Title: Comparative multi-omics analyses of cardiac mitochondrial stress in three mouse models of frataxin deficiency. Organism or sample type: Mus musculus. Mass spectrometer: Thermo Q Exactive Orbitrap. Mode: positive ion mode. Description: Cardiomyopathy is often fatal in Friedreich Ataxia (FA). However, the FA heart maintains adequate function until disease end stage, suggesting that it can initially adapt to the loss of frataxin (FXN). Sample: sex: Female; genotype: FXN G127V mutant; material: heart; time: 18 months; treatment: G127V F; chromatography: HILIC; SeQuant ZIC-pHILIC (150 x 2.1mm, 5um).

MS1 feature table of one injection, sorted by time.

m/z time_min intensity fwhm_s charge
149.540 6.46 3.3e4 8 -
210.112 6.46 2.9e4 21 -
178.086 6.49 2.6e5 16 1
139.098 6.49 1.1e5 17 -
176.140 6.49 6.2e4 14 -
113.051 6.49 5.9e4 13 -
132.050 6.49 5.9e4 13 -
130.543 6.49 5.3e4 12 -
200.176 6.49 4.5e4 10 -
202.067 6.49 3.1e4 18 -
203.074 6.49 2.9e4 15 -
157.109 6.51 4.3e4 27 -
191.082 6.51 3.2e4 30 -
244.089 6.53 3.0e5 21 1
111.537 6.53 1.3e5 13 -
159.008 6.53 1.1e5 22 -
220.045 6.53 1.0e5 22 -
247.064 6.53 6.4e4 19 -
227.081 6.53 6.4e4 23 -
194.996 6.53 4.7e4 23 -
219.040 6.55 3.6e5 21 -
260.067 6.55 2.4e5 19 -
236.022 6.55 1.7e5 23 -
244.035 6.55 1.6e5 22 -
121.040 6.55 1.4e5 14 -
181.039 6.55 1.3e5 15 -
122.554 6.55 1.0e5 12 -
205.060 6.55 9.7e4 24 -
265.139 6.55 8.9e4 21 -
184.068 6.55 6.7e4 19 -
205.040 6.55 6.2e4 22 -
183.073 6.55 5.3e4 23 -
202.079 6.55 3.9e4 17 -
143.030 6.55 3.7e4 23 -
182.081 6.57 2.4e5 15 -
144.095 6.57 1.1e5 13 -
238.020 6.57 6.4e4 21 -
228.098 6.57 6.2e4 17 -
189.062 6.57 4.4e4 19 -
206.037 6.57 2.9e4 15 -
120.102 6.59 9.2e4 17 -
217.016 6.59 9.2e4 26 -
165.114 6.59 8.9e4 24 -
239.051 6.59 7.5e4 22 -
166.097 6.59 5.8e4 35 -
165.062 6.59 5.7e4 23 -
258.025 6.59 5.3e4 21 -
300.035 6.59 4.0e4 18 -
164.107 6.59 3.8e4 31 -
263.041 6.59 3.4e4 17 -
123.092 6.59 3.3e4 27 -
186.113 6.59 3.2e4 42 -
112.051 6.61 2.3e5 19 -
225.034 6.61 7.2e4 15 -
260.056 6.61 5.8e4 18 -
98.071 6.61 4.5e4 18 -
219.013 6.61 3.6e4 22 -
241.011 6.64 6.9e4 19 -
208.133 6.64 4.6e4 36 -
154.061 6.64 4.5e4 31 -
108.081 6.64 3.4e4 38 -
189.123 6.64 3.3e4 17 -
207.124 6.64 2.8e4 32 -
145.100 6.66 9.5e4 13 -
140.071 6.66 8.3e4 10 -
250.080 6.66 4.6e4 17 -
222.043 6.66 4.4e4 28 -
238.987 6.66 3.8e4 23 -
123.040 6.66 3.6e4 35 -
137.071 6.68 9.5e4 78 -
152.057 6.68 3.3e4 47 -
80.948 6.68 3.2e4 14 -
162.076 6.70 4.1e5 14 -
144.108 6.70 1.3e5 14 -
141.066 6.70 1.2e5 17 -
229.167 6.70 9.3e4 13 -
148.060 6.70 7.3e4 14 -
330.091 6.70 6.5e4 6 -
172.097 6.70 5.3e4 40 -
287.121 6.70 4.8e4 8 -
304.008 6.70 4.3e4 13 -
144.113 6.70 3.6e4 9 -
169.061 6.70 3.2e4 18 -
182.058 6.72 5.2e4 13 -
328.223 6.72 4.9e4 14 -
181.015 6.72 4.4e4 33 -
164.136 6.72 4.3e4 36 -
170.081 6.72 3.4e4 17 -
181.097 6.72 3.3e4 36 -
129.139 6.72 3.2e4 26 -
297.144 6.72 3.2e4 6 -
127.062 6.72 3.1e4 31 -
194.103 6.74 2.4e5 14 -
122.096 6.74 1.3e5 45 -
293.054 6.74 7.5e4 11 -
284.147 6.74 5.8e4 13 -
150.078 6.74 4.4e4 20 -
163.050 6.74 4.3e4 36 -
103.131 6.74 4.3e4 45 -
128.082 6.74 3.9e4 8 -
244.111 6.74 3.6e4 10 -
179.126 6.74 3.6e4 19 -
226.074 6.74 3.2e4 13 -
146.060 6.74 3.2e4 33 -
168.052 6.74 3.2e4 18 -
196.035 6.74 3.2e4 29 -
165.102 6.74 3.1e4 26 -
686.201 6.74 2.9e4 26 -
166.079 6.76 1.3e5 9 -
166.081 6.76 1.1e5 8 -
139.084 6.76 9.2e4 10 -
103.054 6.76 8.7e4 13 -
256.097 6.76 8.3e4 11 -
270.059 6.76 6.7e4 10 -
181.020 6.76 4.2e4 22 -
203.223 6.76 3.9e4 28 -
179.054 6.76 3.4e4 33 -
265.058 6.76 3.1e4 6 -
326.029 6.76 3.1e4 9 -
210.050 6.79 3.2e5 13 1
144.081 6.79 2.8e5 13 -
286.086 6.79 1.6e5 11 -
391.094 6.79 1.1e5 9 -
151.138 6.79 1.1e5 13 -
369.112 6.79 1.0e5 9 1
368.039 6.79 9.2e4 14 -
410.139 6.79 8.3e4 11 -
164.092 6.79 7.7e4 10 -
240.065 6.79 5.6e4 23 -
131.049 6.79 5.5e4 10 -
330.037 6.79 5.4e4 13 -
212.103 6.79 5.0e4 6 -
207.171 6.79 5.0e4 8 -
255.091 6.79 4.9e4 11 -
223.052 6.79 4.5e4 24 -
277.077 6.79 4.5e4 6 -
364.017 6.79 4.3e4 19 -
197.009 6.79 4.2e4 19 -
432.121 6.79 4.2e4 6 -
167.055 6.79 3.9e4 13 -
428.048 6.79 3.7e4 9 -
403.049 6.79 3.5e4 8 -
334.081 6.79 3.5e4 9 -
416.143 6.79 3.4e4 6 -
457.119 6.79 3.2e4 6 -
76.078 6.79 2.9e4 6 -
107.049 6.79 2.8e4 6 -
118.065 6.81 3.3e5 11 -
98.058 6.81 2.8e5 14 -
289.103 6.81 2.3e5 13 1
311.085 6.81 1.4e5 13 1
185.092 6.81 1.2e5 14 -
166.094 6.81 1.1e5 10 -
149.060 6.81 1.1e5 17 -
245.060 6.81 6.2e4 10 -
192.102 6.81 6.2e4 13 -
352.062 6.81 6.2e4 14 -
297.007 6.81 5.9e4 23 -
194.085 6.81 5.9e4 17 -
297.991 6.81 5.8e4 23 -
164.071 6.81 5.7e4 156 -
166.077 6.81 4.5e4 11 -
200.997 6.81 3.4e4 31 -
223.008 6.81 3.4e4 19 -
232.169 6.81 3.0e4 13 -
227.061 6.81 2.9e4 11 -
264.054 6.83 2.0e5 13 -
305.081 6.83 1.8e5 11 -
327.063 6.83 1.6e5 13 -
286.036 6.83 1.6e5 11 -
166.092 6.83 9.9e4 11 -
247.004 6.83 8.8e4 25 -
134.129 6.83 8.4e4 15 -
166.098 6.83 5.2e4 20 -
379.994 6.83 4.9e4 17 -
77.073 6.83 4.3e4 8 -
444.025 6.83 3.9e4 9 -
833.239 6.83 2.9e4 14 -
85.028 6.85 3.0e5 5 -
207.113 6.85 2.8e5 14 1
152.141 6.85 1.6e5 11 -
190.086 6.85 1.0e5 15 -
329.005 6.85 5.2e4 38 -
239.019 6.87 7.6e4 24 -
184.003 6.87 5.0e4 18 -
118.123 6.89 3.9e5 18 -
152.071 6.89 1.5e5 34 -
100.112 6.89 1.2e5 11 -
316.223 6.89 5.8e4 13 -
304.223 6.91 2.4e5 15 -
308.108 6.91 1.2e5 11 -
281.030 6.91 7.6e4 4 -
197.136 6.91 6.6e4 8 -
344.121 6.91 5.8e4 12 -
141.005 6.93 3.2e4 13 -
184.064 6.95 2.0e5 14 -
180.102 6.95 8.0e4 37 -
134.107 6.95 7.4e4 11 -
106.086 6.95 3.6e4 10 -
167.031 6.97 3.1e5 15 -
176.066 6.97 1.4e5 14 -
196.004 6.97 4.1e4 16 -
103.131 6.97 3.2e4 17 -
327.140 6.99 2.6e5 15 -
277.101 6.99 2.3e5 15 -
102.091 6.99 2.0e5 17 -
632.336 6.99 2.0e5 6 -
242.079 6.99 2.0e5 14 -
429.221 6.99 1.9e5 10 -
116.107 6.99 1.8e5 16 -
204.834 6.99 1.4e5 14 -
286.114 6.99 1.3e5 11 -
208.057 6.99 1.3e5 10 -
444.270 6.99 1.1e5 10 -
271.097 7.02 2.8e5 11 -
302.091 7.02 1.9e5 12 -
87.100 7.02 1.0e5 10 -
364.152 7.02 1.0e5 5 -
334.055 7.02 1.0e5 15 -
146.053 7.02 4.4e4 14 -
343.118 7.04 4.1e5 15 -
293.079 7.04 3.0e5 12 -
204.091 7.04 1.8e5 15 -
133.099 7.04 7.3e4 16 -
130.086 7.06 3.7e5 30 -
255.119 7.06 3.3e5 15 -
100.112 7.06 1.9e5 6 -
343.184 7.06 1.0e5 7 -
318.078 7.06 9.2e4 14 -
293.128 7.06 8.8e4 7 -
162.112 7.06 7.4e4 19 -
215.158 7.06 6.7e4 16 -
204.192 7.08 6.4e4 14 -
394.063 7.08 4.5e4 12 -
85.026 7.08 4.1e4 11 -
178.123 7.10 3.9e5 45 -
97.040 7.10 2.3e5 268 -
124.076 7.10 1.4e5 25 -
118.080 7.10 1.3e5 21 -
204.061 7.10 1.1e5 15 -
122.547 7.10 1.1e5 7 -
126.022 7.10 9.2e4 10 -
102.034 7.10 4.0e4 14 -
373.182 7.10 3.6e4 17 -
186.113 7.12 2.9e5 15 -
204.031 7.12 1.0e5 9 -
239.139 7.12 5.8e4 6 -
209.092 7.14 9.3e4 14 -
181.095 7.14 8.1e4 14 -
176.107 7.14 5.2e4 14 -
156.042 7.16 2.7e5 15 -
257.081 7.16 1.9e5 15 -
303.192 7.16 1.7e5 9 -
364.246 7.16 1.2e5 11 -
216.054 7.16 7.2e4 9 -
273.121 7.16 6.9e4 6 -
123.079 7.16 6.6e4 7 -
433.082 7.16 6.2e4 19 -
147.113 7.16 4.6e4 21 -
133.076 7.16 3.5e4 36 -
119.083 7.18 4.0e5 15 1
136.076 7.18 2.6e5 26 -
346.234 7.18 2.2e5 12 1
152.107 7.18 2.1e5 28 -
148.076 7.18 1.7e5 20 -
449.059 7.18 1.3e5 19 -
302.109 7.18 7.9e4 12 -
270.085 7.18 7.1e4 11 -
149.023 7.18 5.6e4 35 -
250.213 7.18 5.2e4 7 -
390.162 7.18 5.2e4 6 -
635.137 7.18 4.6e4 14 -
351.078 7.18 4.6e4 5 -
408.083 7.20 3.1e5 19 1
264.082 7.20 2.1e5 16 -
526.146 7.20 1.9e5 10 -
283.114 7.20 1.7e5 14 -
335.218 7.20 1.5e5 11 -
311.127 7.20 1.5e5 14 -
392.105 7.20 1.5e5 18 -
133.134 7.20 1.4e5 11 -
477.176 7.20 1.1e5 9 -
324.091 7.20 9.6e4 14 -
461.198 7.20 7.4e4 7 -
158.118 7.20 7.1e4 6 -
532.163 7.20 6.4e4 11 -
483.194 7.20 5.9e4 9 -
536.165 7.20 5.5e4 11 -
196.035 7.20 5.1e4 7 -
219.137 7.20 5.1e4 12 -
208.082 7.20 5.0e4 9 -
221.092 7.20 4.4e4 13 -
222.149 7.22 4.1e5 21 1
202.108 7.22 3.3e5 11 -
408.149 7.22 2.8e5 10 1
138.043 7.22 1.9e5 16 -
178.073 7.22 1.8e5 16 -
340.068 7.22 1.7e5 14 -
313.052 7.22 1.6e5 19 -
122.547 7.22 1.1e5 5 -
177.137 7.22 7.2e4 7 -
298.057 7.22 7.1e4 9 -
510.168 7.22 5.9e4 10 -
314.146 7.22 5.8e4 9 -
427.077 7.22 5.1e4 16 -
333.109 7.22 5.1e4 10 -
483.179 7.22 5.0e4 6 -
200.077 7.22 4.4e4 6 -
119.035 7.22 4.1e4 11 -
508.240 7.22 3.8e4 9 -
332.164 7.24 1.7e5 23 -
184.097 7.24 1.5e5 11 -
108.081 7.24 7.4e4 34 -
159.028 7.24 6.9e4 15 -
157.134 7.24 6.3e4 95 -
348.070 7.24 6.2e4 44 -
171.138 7.24 5.2e4 85 -
159.065 7.24 4.8e4 9 -
340.118 7.24 4.6e4 9 -
832.240 7.24 4.1e4 9 -
257.074 7.24 3.4e4 10 -
365.228 7.26 2.0e5 9 1
181.064 7.26 8.8e4 10 -
367.056 7.26 8.1e4 15 -
241.104 7.26 8.1e4 15 -
499.158 7.26 7.8e4 9 -
231.159 7.26 7.0e4 10 -
178.134 7.26 6.2e4 16 -
163.050 7.26 4.6e4 82 -
527.149 7.26 3.9e4 7 -
128.082 7.26 3.9e4 13 -
118.072 7.29 5.3e4 15 -
159.100 7.29 4.1e4 84 -
198.168 7.29 3.9e4 73 -
155.045 7.29 3.4e4 24 -
241.228 7.31 6.1e4 110 -
610.185 7.31 4.4e4 73 -
190.155 7.31 3.6e4 10 -
164.082 7.31 3.5e4 27 -
249.147 7.33 2.4e5 13 -
189.076 7.33 5.7e4 13 -
346.118 7.33 5.4e4 9 -
166.108 7.33 4.3e4 14 -
270.131 7.35 3.8e5 11 1
85.028 7.35 1.2e5 10 -
133.072 7.35 8.0e4 11 -
263.032 7.35 5.3e4 36 -
203.103 7.35 4.2e4 11 -
134.071 7.35 4.1e4 29 -
685.203 7.35 3.7e4 68 -
279.101 7.35 3.4e4 13 -
373.322 7.35 2.9e4 11 -
174.124 7.37 3.3e5 13 -
277.101 7.37 8.1e4 13 -
161.092 7.37 6.5e4 18 -
89.071 7.37 5.6e4 79 -
132.107 7.37 5.3e4 10 -
132.097 7.37 5.1e4 14 -
147.055 7.37 4.5e4 86 -
330.140 7.37 3.7e4 10 -
132.098 7.37 3.5e4 8 -
182.093 7.37 3.2e4 13 -
96.056 7.37 3.1e4 23 -
196.004 7.37 2.8e4 26 -
248.139 7.39 2.7e5 13 -
271.097 7.39 1.1e5 15 -
293.079 7.39 9.5e4 14 -
200.034 7.39 4.8e4 37 -
96.064 7.39 4.2e4 80 -
686.201 7.39 3.1e4 28 -
354.285 7.41 5.3e4 86 -
176.120 7.41 5.0e4 12 -
176.066 7.41 4.8e4 11 -
334.055 7.41 4.2e4 9 -
394.064 7.41 4.0e4 8 -
430.157 7.41 3.8e4 14 -
266.124 7.41 3.7e4 28 -
236.074 7.41 3.6e4 6 -
200.997 7.41 3.5e4 38 -
224.128 7.41 3.3e4 17 -
241.061 7.41 3.3e4 28 -
179.103 7.43 6.1e4 17 -
238.987 7.43 4.8e4 23 -
212.074 7.43 3.1e4 10 -
126.091 7.43 2.9e4 17 -
322.006 7.45 4.9e4 19 -
209.052 7.45 3.6e4 27 -
209.079 7.45 3.6e4 64 -
198.011 7.45 3.5e4 24 -
318.078 7.45 3.4e4 13 -
212.128 7.48 2.5e5 21 1
102.034 7.48 6.0e4 8 -
202.144 7.48 3.9e4 9 -
197.961 7.48 3.1e4 17 -
307.063 7.48 3.0e4 31 -
206.028 7.50 2.0e5 40 -
128.954 7.50 1.5e5 21 -
162.076 7.50 1.3e5 14 -
254.997 7.50 7.9e4 17 -
212.104 7.50 4.2e4 13 -
